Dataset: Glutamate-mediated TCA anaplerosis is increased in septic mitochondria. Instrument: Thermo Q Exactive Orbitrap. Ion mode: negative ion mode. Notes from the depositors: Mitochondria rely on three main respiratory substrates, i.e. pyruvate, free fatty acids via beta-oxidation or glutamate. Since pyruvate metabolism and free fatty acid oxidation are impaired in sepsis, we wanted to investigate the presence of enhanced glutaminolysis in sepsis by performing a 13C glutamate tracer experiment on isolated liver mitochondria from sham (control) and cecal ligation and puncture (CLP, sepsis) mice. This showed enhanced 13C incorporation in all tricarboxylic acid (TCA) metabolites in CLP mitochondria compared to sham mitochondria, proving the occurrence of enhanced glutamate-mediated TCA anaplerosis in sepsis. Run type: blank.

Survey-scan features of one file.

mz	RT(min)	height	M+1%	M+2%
156.103	4.81	1.6e6	-	-
148.041	4.81	1.2e6	-	-
119.035	5.18	1.7e5	-	-
217.004	5.25	1.8e6	-	-
114.056	5.26	8.9e5	-	-
148.041	5.34	9.6e5	-	-
156.103	5.35	1.5e6	-	-
148.041	5.43	9.1e5	-	-
112.986	5.44	2.1e5	-	-
139.000	5.48	1.8e5	-	-
179.015	5.53	5.0e5	-	-
119.035	5.53	1.9e5	-	-
181.010	5.69	8.5e5	-	-
247.061	6.05	2.2e5	-	-
159.096	6.05	1.3e5	-	-
112.098	6.06	2.5e6	-	-
261.077	6.06	1.3e6	3	-
239.095	6.06	1.2e6	3	-
139.081	6.06	1.0e6	-	-
337.172	6.06	6.3e5	-	-
156.088	6.06	4.4e5	-	-
255.060	6.06	2.5e5	-	-
225.079	6.06	2.0e5	-	-
166.145	6.06	1.6e5	-	-
215.050	6.06	1.2e5	-	-
138.075	6.07	1.2e6	-	-
178.067	6.07	4.2e5	-	-
155.079	6.07	3.7e5	-	-
137.068	6.07	3.3e5	-	-
111.092	6.07	2.8e5	-	-
359.154	6.07	2.6e5	-	-
381.136	6.07	1.8e5	-	-
336.166	6.07	1.3e5	-	-
178.070	6.07	1.1e5	-	-
156.085	6.08	1.8e6	-	-
343.080	6.08	2.0e5	-	-
260.071	6.08	1.4e5	-	-
177.061	6.08	1.2e5	-	-
119.035	6.09	2.4e5	-	-
238.089	6.09	1.3e5	-	-
119.035	6.14	2.4e5	-	-
132.067	6.24	2.5e5	-	-
242.213	6.33	1.5e5	-	-
119.035	6.40	2.6e5	-	-
308.209	6.49	1.8e5	-	-
190.109	6.52	1.6e5	-	-
98.061	6.54	2.5e5	-	-
154.997	6.54	1.7e5	-	-
189.980	6.54	1.4e5	-	-
127.002	6.55	2.9e6	-	-
228.198	6.55	1.8e5	-	-
119.035	6.62	3.0e5	-	-
72.993	6.68	1.7e5	-	-
127.015	6.69	2.1e6	-	-
159.103	6.76	2.8e6	-	-
322.188	6.76	7.8e5	-	-
280.177	6.76	4.0e5	-	-
354.178	6.76	1.6e5	-	-
308.172	6.76	1.5e5	-	-
245.984	6.76	1.3e5	-	-
119.035	6.82	2.4e5	-	-
127.015	6.87	2.3e6	-	-
85.030	6.94	3.1e5	-	-
140.108	6.95	2.2e6	-	-
156.103	6.95	1.9e6	10	-
246.172	7.04	1.3e5	-	-
119.035	7.23	3.7e5	-	-
262.167	7.24	6.9e5	-	-
140.108	7.34	2.1e6	-	-
258.208	7.34	1.2e5	-	-
142.124	7.34	1.2e5	-	-
323.191	7.35	1.3e5	-	-
121.030	7.36	1.4e6	-	-
306.193	7.36	1.8e5	-	-
141.014	7.38	1.4e5	-	-
119.035	7.39	4.5e5	-	-
168.990	7.40	2.1e5	-	-
212.980	7.40	1.3e5	-	-
119.035	7.52	3.8e5	-	-
345.277	7.53	1.2e5	-	-
119.035	7.60	3.8e5	-	-
119.035	7.78	4.5e5	-	-
174.993	7.84	2.3e5	-	-
99.007	7.85	1.4e5	-	-
94.981	7.94	2.0e5	-	-
141.020	7.95	1.5e5	-	-
119.035	7.96	4.1e5	-	-
325.018	8.01	3.1e5	-	-
220.997	8.03	1.5e5	-	-
236.993	8.09	2.0e5	-	-
119.035	8.14	4.2e5	-	-
156.991	8.15	3.6e5	-	-
142.991	8.18	2.8e5	-	-
143.021	8.19	2.3e5	-	-
155.002	8.20	4.3e5	-	-
113.025	8.20	2.3e5	-	-
169.012	8.22	2.8e5	-	-
183.028	8.23	3.8e5	-	-
345.016	8.24	1.4e5	-	-
321.131	8.26	2.5e5	-	-
172.135	8.26	2.5e5	-	-
161.011	8.26	1.4e5	-	-
283.029	8.27	9.3e5	-	-
224.024	8.27	2.3e5	-	-
119.035	8.28	3.7e5	-	-
183.006	8.28	3.2e5	-	-
195.052	8.32	1.7e5	-	-
189.009	8.32	1.6e5	-	-
119.035	8.35	3.5e5	-	-
188.130	8.35	1.8e5	-	-
251.975	8.35	1.4e5	-	-
203.033	8.35	1.3e5	-	-
306.027	8.36	1.9e5	-	-
299.007	8.37	1.1e6	10	-
381.010	8.37	5.0e5	-	-
263.013	8.40	1.6e5	-	-
407.021	8.40	1.4e5	-	-
287.995	8.42	2.8e5	-	-
241.106	8.43	4.3e5	-	-
213.039	8.43	2.4e5	-	-
234.976	8.44	2.0e5	-	-
201.039	8.46	3.8e5	-	-
300.128	8.46	2.4e5	-	-
178.958	8.46	2.4e5	-	-
113.022	8.47	1.5e5	-	-
232.999	8.48	1.2e5	-	-
157.012	8.49	6.3e5	-	-
105.020	8.49	1.4e5	-	-
320.998	8.49	1.1e5	-	-
172.135	8.50	2.4e5	-	-
218.973	8.50	1.8e5	-	-
335.035	8.50	1.3e5	-	-
197.044	8.50	1.1e5	-	-
119.035	8.54	3.6e5	-	-
469.031	8.56	2.1e5	-	-
431.054	8.56	1.5e5	-	-
239.016	8.56	1.3e5	-	-
387.027	8.57	8.4e5	-	-
343.033	8.57	1.6e5	-	-
463.014	8.57	1.4e5	-	-
231.979	8.57	1.4e5	-	-
174.114	8.60	1.9e6	8	-
119.035	8.60	3.6e5	-	-
210.091	8.60	1.8e5	-	-
199.023	8.60	1.8e5	-	-
186.047	8.61	2.4e5	18	-
245.052	8.61	1.2e5	-	-
299.003	8.61	1.2e5	-	-
305.024	8.62	2.0e6	-	-
349.050	8.62	4.1e5	-	-
215.054	8.62	2.5e5	-	-
311.073	8.63	1.3e5	-	-
119.035	8.64	3.1e5	-	-
291.990	8.64	5.8e5	-	-
202.029	8.64	2.7e5	-	-
185.031	8.64	1.9e5	-	-
263.995	8.64	1.2e5	-	-
96.970	8.67	1.0e6	-	-
267.047	8.67	7.4e5	-	-
147.020	8.67	6.2e5	-	-
221.025	8.67	6.2e5	8	-
78.959	8.67	5.6e5	-	-
99.009	8.67	4.4e5	-	-
261.030	8.67	3.6e5	-	-
258.988	8.67	2.5e5	-	-
263.036	8.67	2.3e5	-	-
365.033	8.67	2.1e5	-	-
223.000	8.67	1.3e5	-	-
188.018	8.67	1.2e5	-	-
126.020	8.67	1.2e5	-	-
116.929	8.68	1.6e6	-	-
229.070	8.68	8.1e5	10	-
203.024	8.68	6.3e5	22	-
214.182	8.68	5.6e5	-	-
178.973	8.68	3.2e5	-	-
143.992	8.68	1.8e5	-	-
280.169	8.68	1.6e5	-	-
285.027	8.68	1.5e5	-	-
141.020	8.68	1.3e5	-	-
280.979	8.68	1.1e5	-	-
119.035	8.69	3.6e5	-	-
227.054	8.69	1.8e5	-	-
222.921	8.70	1.9e5	-	-
324.117	8.70	1.3e5	-	-
345.277	8.71	3.2e5	22	-
282.959	8.71	1.2e5	-	-
327.056	8.72	1.6e5	-	-
256.992	8.72	1.4e5	-	-
284.030	8.72	1.2e5	-	-
119.035	8.73	3.2e5	-	-
171.028	8.75	6.7e5	-	-
269.014	8.75	1.5e5	-	-
202.988	8.76	5.9e5	-	-
209.005	8.76	5.9e5	-	-
291.008	8.76	5.1e5	-	-
187.010	8.76	3.6e5	17	-
373.012	8.76	2.2e5	-	-
112.986	8.76	2.1e5	-	-
253.031	8.76	1.6e5	-	-
284.991	8.76	1.4e5	-	-
